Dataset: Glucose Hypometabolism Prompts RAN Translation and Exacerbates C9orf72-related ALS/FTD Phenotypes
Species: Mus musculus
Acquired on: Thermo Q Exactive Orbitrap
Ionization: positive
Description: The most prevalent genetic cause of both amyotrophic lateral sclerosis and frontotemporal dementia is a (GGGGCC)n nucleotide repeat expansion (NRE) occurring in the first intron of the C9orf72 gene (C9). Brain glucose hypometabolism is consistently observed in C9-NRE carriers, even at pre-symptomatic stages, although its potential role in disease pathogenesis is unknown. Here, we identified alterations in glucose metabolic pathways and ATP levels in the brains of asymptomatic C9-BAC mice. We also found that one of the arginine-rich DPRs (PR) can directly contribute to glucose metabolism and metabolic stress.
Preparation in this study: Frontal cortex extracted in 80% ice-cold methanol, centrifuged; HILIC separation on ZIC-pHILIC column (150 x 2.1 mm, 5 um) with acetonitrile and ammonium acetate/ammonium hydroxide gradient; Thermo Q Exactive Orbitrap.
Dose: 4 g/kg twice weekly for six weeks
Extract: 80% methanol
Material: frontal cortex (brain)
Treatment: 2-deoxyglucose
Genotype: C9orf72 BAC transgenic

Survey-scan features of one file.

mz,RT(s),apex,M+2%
329.128,500,1.6e5,-
164.091,500,6.9e4,-
347.106,500,4.7e4,-
153.040,500,4.1e4,-
223.052,500,3.4e4,-
219.097,501,4.7e5,-
207.206,501,1.3e5,-
243.183,501,1.0e5,-
270.201,501,4.4e4,-
139.017,502,1.4e5,-
97.039,502,3.8e4,-
229.154,503,4.6e5,-
688.154,503,2.0e5,-
104.992,503,6.1e4,-
166.051,503,5.3e4,-
167.048,503,5.3e4,-
107.114,503,5.1e4,-
140.001,504,2.7e5,-
226.047,504,6.6e4,-
537.164,504,3.6e4,-
146.018,504,3.4e4,-
241.079,506,2.6e5,-
359.102,506,1.3e5,-
215.063,506,8.0e4,-
310.094,506,8.0e4,-
164.037,506,6.9e4,-
124.112,506,4.2e4,-
450.141,506,4.2e4,-
182.025,506,4.1e4,-
625.295,506,3.6e4,-
392.151,506,3.5e4,-
147.117,507,2.6e5,-
324.128,507,1.0e5,-
347.155,507,9.0e4,-
274.091,507,6.3e4,-
447.135,507,6.3e4,-
108.068,507,6.1e4,-
332.076,507,5.5e4,-
292.101,507,5.5e4,-
197.004,507,5.0e4,-
106.045,507,4.2e4,-
193.081,507,4.2e4,-
291.025,507,3.9e4,-
182.031,508,2.6e5,-
493.232,508,1.8e5,-
161.092,508,6.9e4,-
269.043,508,6.1e4,-
182.084,508,6.0e4,-
174.013,508,5.9e4,-
109.076,508,5.9e4,-
346.110,508,5.5e4,-
369.137,508,4.4e4,-
112.039,508,4.0e4,-
250.050,508,3.7e4,-
190.143,509,2.3e5,-
100.112,509,1.3e5,-
263.052,509,5.3e4,-
522.174,509,5.2e4,-
185.114,509,5.2e4,-
310.070,509,4.7e4,-
104.131,509,4.3e4,-
143.081,511,4.6e5,-
515.214,511,1.1e5,-
213.123,511,1.1e5,-
369.212,511,8.9e4,-
163.053,511,6.9e4,-
194.061,511,5.5e4,-
79.989,511,4.3e4,-
146.165,511,3.8e4,-
189.123,512,3.7e5,-
387.123,512,3.4e5,-
343.085,512,2.7e5,-
191.102,512,2.3e5,-
132.076,512,1.7e5,-
130.049,512,1.6e5,-
141.065,512,1.5e5,-
310.175,512,1.3e5,-
215.074,512,9.2e4,-
131.081,512,6.6e4,-
323.064,512,6.0e4,-
361.096,512,5.1e4,-
190.107,512,4.7e4,-
582.236,512,4.6e4,-
146.081,513,5.5e5,-
227.113,513,1.0e5,-
156.077,513,8.3e4,-
389.344,513,8.2e4,-
719.309,513,7.3e4,-
89.071,513,6.5e4,-
610.182,513,6.5e4,-
247.165,514,4.6e5,-
184.094,514,1.7e5,-
102.091,514,1.6e5,-
144.065,514,1.3e5,-
161.130,514,1.2e5,-
321.103,514,1.1e5,-
207.123,514,8.2e4,-
169.079,514,8.0e4,-
274.186,514,7.9e4,-
169.097,514,7.9e4,-
168.065,514,4.9e4,-
184.080,515,2.5e5,-
182.117,515,1.8e5,-
103.039,515,9.9e4,-
296.134,515,7.0e4,-
194.117,517,5.3e5,-
212.127,517,3.7e5,-
147.117,517,2.0e5,-
154.086,517,5.6e4,-
104.099,518,3.1e5,-
104.095,518,2.4e5,-
80.049,518,9.7e4,-
565.264,518,8.1e4,-
243.183,519,4.9e5,-
172.169,521,8.1e4,-
104.114,523,2.5e5,-
124.075,523,2.4e5,-
104.079,523,1.7e5,-
262.981,523,1.0e5,-
211.068,524,3.7e5,-
225.029,524,8.4e4,-
101.071,524,7.9e4,-
225.071,524,7.6e4,-
421.200,525,4.4e5,-
123.084,525,3.9e5,-
206.077,525,2.0e5,-
172.060,525,8.1e4,-
304.007,525,6.0e4,-
153.102,525,6.0e4,-
113.107,525,5.8e4,-
118.122,525,4.6e4,-
180.044,526,1.5e5,-
88.112,526,8.0e4,-
758.218,526,6.2e4,-
158.012,526,3.8e4,-
161.092,528,4.9e5,-
144.102,528,2.3e5,-
147.117,528,2.1e5,-
122.075,528,1.4e5,-
119.049,528,1.2e5,-
122.071,528,9.6e4,-
144.047,528,7.3e4,-
274.186,528,6.9e4,-
280.048,528,6.2e4,-
97.076,528,5.9e4,-
343.057,528,5.8e4,-
443.182,529,4.7e5,-
217.154,529,3.2e5,-
243.059,529,2.3e5,-
122.076,529,2.2e5,-
229.079,529,1.6e5,-
223.107,529,1.4e5,-
133.105,529,1.0e5,-
302.030,529,6.6e4,-
228.083,529,5.6e4,-
226.090,529,4.8e4,-
190.118,529,3.9e4,-
173.128,529,3.9e4,-
143.117,529,3.6e4,-
165.050,530,3.6e5,-
123.044,530,2.0e5,-
226.044,530,1.8e5,-
147.044,530,1.2e5,-
216.095,530,9.5e4,-
150.112,530,7.1e4,-
167.012,530,6.9e4,-
261.144,530,6.5e4,-
141.102,530,6.4e4,-
127.122,530,5.7e4,-
164.070,530,5.6e4,-
303.090,530,4.7e4,-
384.032,530,4.2e4,-
196.080,530,4.1e4,-
315.091,530,4.1e4,-
84.081,531,5.5e5,-
87.100,531,3.2e5,-
100.112,531,2.7e5,-
122.087,531,1.1e5,-
118.065,531,9.6e4,-
228.089,531,9.1e4,-
261.075,531,9.0e4,-
670.356,531,7.0e4,-
160.096,531,6.1e4,-
201.086,531,5.9e4,-
156.101,531,4.9e4,-
208.039,531,4.3e4,-
86.093,531,4.2e4,-
182.092,531,3.7e4,-
98.975,531,3.7e4,-
97.039,531,3.5e4,-
122.076,532,2.6e5,-
74.060,532,1.7e5,-
146.165,532,9.2e4,-
183.073,532,8.0e4,-
287.095,532,6.9e4,-
220.048,532,6.3e4,-
302.051,532,4.1e4,-
242.030,532,3.7e4,-
134.117,534,5.3e5,-
200.022,534,3.4e5,-
